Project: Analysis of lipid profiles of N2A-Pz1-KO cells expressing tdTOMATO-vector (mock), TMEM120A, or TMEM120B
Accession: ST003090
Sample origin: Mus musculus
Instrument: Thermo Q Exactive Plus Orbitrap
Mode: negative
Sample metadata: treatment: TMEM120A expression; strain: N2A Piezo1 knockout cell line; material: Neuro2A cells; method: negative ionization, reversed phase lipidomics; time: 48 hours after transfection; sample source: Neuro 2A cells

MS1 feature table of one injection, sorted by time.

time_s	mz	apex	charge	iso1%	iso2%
759	891.5240	5.2e4	-	-	-
759	397.3321	2.9e5	1	30	-
759	871.5369	2.3e5	1	55	-
759	646.4532	2.3e5	1	20	-
759	692.4879	1.9e5	-	-	-
759	937.5416	1.3e5	1	52	-
759	206.0070	7.0e4	-	-	-
759	796.5232	6.7e4	-	-	-
759	945.5142	6.3e4	-	-	-
760	667.4744	3.7e5	1	28	-
760	465.3069	1.6e5	-	-	-
760	640.6247	1.5e5	1	48	-
760	842.5757	1.2e5	-	-	-
760	232.9753	9.4e4	-	-	-
760	959.0233	9.1e4	2	62	-
760	831.4967	6.6e4	-	-	-
760	797.5761	5.4e4	-	-	-
760	923.5735	5.2e4	-	-	-
760	646.4063	5.0e4	-	-	-
760	941.5416	1.8e5	-	-	-
760	862.5467	8.9e4	-	-	-
760	735.5212	6.3e4	-	-	-
761	925.5438	6.9e4	-	-	-
761	478.3181	6.3e4	-	-	-
761	836.2692	4.8e4	-	-	-
761	893.5571	1.1e5	-	-	-
761	257.2397	1.0e5	-	-	-
761	821.5814	5.8e4	-	-	-
761	803.5076	5.2e4	-	-	-
761	286.2735	4.8e4	-	-	-
762	745.5505	6.1e4	-	-	-
762	841.5722	2.4e5	-	-	-
762	999.5430	9.3e4	1	62	-
762	991.5565	5.3e4	-	-	-
763	672.4687	1.1e5	-	-	-
763	739.4886	1.0e5	-	-	-
763	360.2608	9.6e4	-	-	-
763	784.5160	4.1e5	-	-	-
763	361.2572	1.9e5	-	-	-
763	819.5408	1.3e5	-	-	-
763	952.5651	5.3e4	-	-	-
764	897.5519	1.4e5	1	63	34
764	926.5368	9.3e4	-	-	-
764	792.5206	8.9e4	-	-	-
764	693.4917	8.1e4	-	-	-
764	469.3895	9.2e4	-	-	-
764	766.5626	7.1e4	-	-	-
764	937.5671	7.1e4	-	-	-
764	265.0482	6.9e4	-	-	-
764	875.5584	5.9e4	-	-	-
764	734.4988	4.8e4	-	-	-
765	1123.7135	1.3e5	1	75	30
765	794.5567	7.5e4	-	-	-
765	958.5218	6.6e4	-	-	-
765	626.3652	6.0e4	-	-	-
765	606.4579	5.6e4	-	-	-
765	822.5876	9.0e4	-	-	-
765	695.4667	7.4e4	-	-	-
765	1063.6909	7.2e4	1	100	-
765	1193.7172	7.0e4	1	68	-
765	593.4054	6.1e4	-	-	-
765	633.4499	5.5e4	-	-	-
766	501.3581	2.6e5	1	33	-
766	808.5725	1.3e5	1	46	-
766	847.5543	9.4e4	-	-	-
766	951.5619	8.7e4	-	-	-
766	671.4650	2.6e5	-	-	-
766	785.5189	1.9e5	-	-	-
766	864.5017	1.5e5	-	-	-
766	927.5405	6.0e4	-	-	-
766	919.5099	5.7e4	-	-	-
766	894.5607	5.6e4	-	-	-
766	920.5498	5.4e4	-	-	-
767	800.5551	3.2e5	-	-	-
767	605.4546	1.4e5	-	-	-
767	705.5083	7.9e4	1	72	-
767	772.5223	6.9e4	-	-	-
767	622.3724	6.3e4	-	-	-
767	986.7823	5.6e4	-	-	-
767	938.5709	5.4e4	-	-	-
767	719.5062	5.4e4	-	-	-
767	1025.5584	1.8e5	1	64	-
767	346.1769	8.9e4	-	-	-
767	765.5060	8.1e4	1	41	-
767	1005.5714	6.1e4	-	-	-
768	522.3219	1.2e5	-	-	-
768	830.5730	8.4e4	-	-	-
768	744.5190	7.1e4	-	-	-
768	668.5152	5.5e4	-	-	-
768	920.5134	5.5e4	-	-	-
768	619.3860	4.9e4	-	-	-
769	407.2953	3.0e5	1	28	-
769	564.3440	2.8e5	1	31	-
769	738.4853	1.2e5	-	-	-
769	911.5268	8.3e4	-	-	-
769	823.5914	6.1e4	-	-	-
769	847.4469	5.8e4	-	-	-
769	881.5554	4.7e4	-	-	-
770	889.5649	2.2e5	-	-	-
770	991.5564	8.5e4	-	-	-
770	823.5349	7.3e4	-	-	-
770	859.6076	6.8e4	-	-	-
770	837.2811	6.4e4	-	-	-
770	775.5131	6.4e4	1	61	-
770	313.1645	6.0e4	-	-	-
770	233.0452	5.9e4	-	-	-
770	491.0426	5.8e4	-	-	-
771	865.5045	8.6e4	-	-	-
771	569.4532	6.4e4	-	-	-
771	896.5762	6.3e4	-	-	-
771	842.5205	6.3e4	-	-	-
771	905.5590	6.3e4	-	-	-
771	1049.5575	2.1e5	1	62	22
771	820.5723	8.1e4	-	-	-
771	362.3143	8.0e4	-	-	-
771	943.5137	7.2e4	-	-	-
771	257.2391	6.6e4	-	-	-
771	752.5378	6.3e4	-	-	-
771	650.3268	6.3e4	-	-	-
771	756.5657	6.0e4	-	-	-
771	930.5623	5.6e4	-	-	-
772	834.3048	3.1e5	-	-	-
772	241.1445	6.5e4	-	-	-
772	567.4820	6.5e4	-	-	-
772	722.4854	5.0e4	-	-	-
772	351.3265	3.1e5	1	30	-
772	734.9316	2.6e5	2	84	-
772	787.5512	2.2e5	-	-	-
772	445.3683	7.0e4	-	-	-
772	473.2823	5.9e4	-	-	-
773	361.3109	2.3e5	-	-	-
773	293.1791	6.8e4	-	-	-
773	415.3597	6.7e4	-	-	-
773	204.9402	6.6e4	-	-	-
773	298.1561	5.6e4	-	-	-
773	961.4777	4.9e4	-	-	-
773	799.5338	4.8e4	-	-	-
773	731.5238	1.9e5	1	57	-
773	566.4787	1.5e5	-	-	-
773	762.2480	8.0e4	-	-	-
773	822.5329	6.9e4	-	-	-
773	591.4778	4.9e4	-	-	-
774	750.5294	3.7e5	-	-	-
774	812.5434	2.7e5	-	-	-
774	473.3836	2.0e5	-	-	-
774	835.3075	1.1e5	-	-	-
774	631.4705	1.1e5	-	-	-
774	369.3371	8.0e4	-	-	-
774	1029.5708	6.3e4	-	-	-
774	970.5310	6.2e4	-	-	-
774	354.3455	1.7e5	-	-	-
774	721.4824	1.5e5	-	-	-
774	660.4602	1.4e5	1	41	-
774	461.3422	1.1e5	-	-	-
774	795.5404	7.9e4	-	-	-
774	565.4624	7.3e4	-	-	-
774	439.4153	6.7e4	-	-	-
774	629.4632	6.5e4	-	-	-
774	596.5699	6.4e4	-	-	-
774	253.1444	5.6e4	-	-	-
775	845.5579	1.1e5	1	62	-
775	459.3667	1.0e5	-	-	-
775	349.3109	8.1e4	-	-	-
775	408.2866	7.5e4	-	-	-
775	416.0217	5.3e4	-	-	-
775	983.5300	5.0e4	-	-	-
775	458.3704	4.9e4	-	-	-
775	946.5320	4.8e4	-	-	-
775	567.4459	1.7e5	-	-	-
775	751.5338	1.6e5	-	-	-
775	421.2988	1.3e5	-	-	-
775	938.5162	9.3e4	1	67	-
775	985.4787	4.9e4	-	-	-
776	372.3163	3.6e5	-	-	-
776	848.5481	2.5e5	-	-	-
776	786.6482	1.0e5	1	58	-
776	710.4623	7.3e4	-	-	-
776	794.5358	6.9e4	-	-	-
776	389.3077	6.7e4	-	-	-
776	929.5586	6.6e4	-	-	-
776	903.5599	6.2e4	-	-	-
776	295.2641	6.0e4	-	-	-
776	267.1601	5.1e4	-	-	-
776	850.5569	2.6e5	-	-	-
776	623.5985	1.5e5	1	52	-
776	475.3014	1.1e5	-	-	-
776	730.4731	1.0e5	-	-	-
776	225.1496	8.3e4	-	-	-
776	935.5674	6.4e4	-	-	-
776	232.0486	5.6e4	-	-	-
776	628.4600	5.1e4	-	-	-
777	371.3164	2.1e5	-	-	-
777	595.5667	1.5e5	-	-	-
777	871.5543	1.4e5	-	-	-
777	691.4735	1.4e5	-	-	-
777	798.5377	1.3e5	-	-	-
777	890.5164	6.4e4	-	-	-
777	554.4790	5.3e4	-	-	-
777	914.5158	5.0e4	-	-	-
777	1136.7146	1.0e5	-	-	-
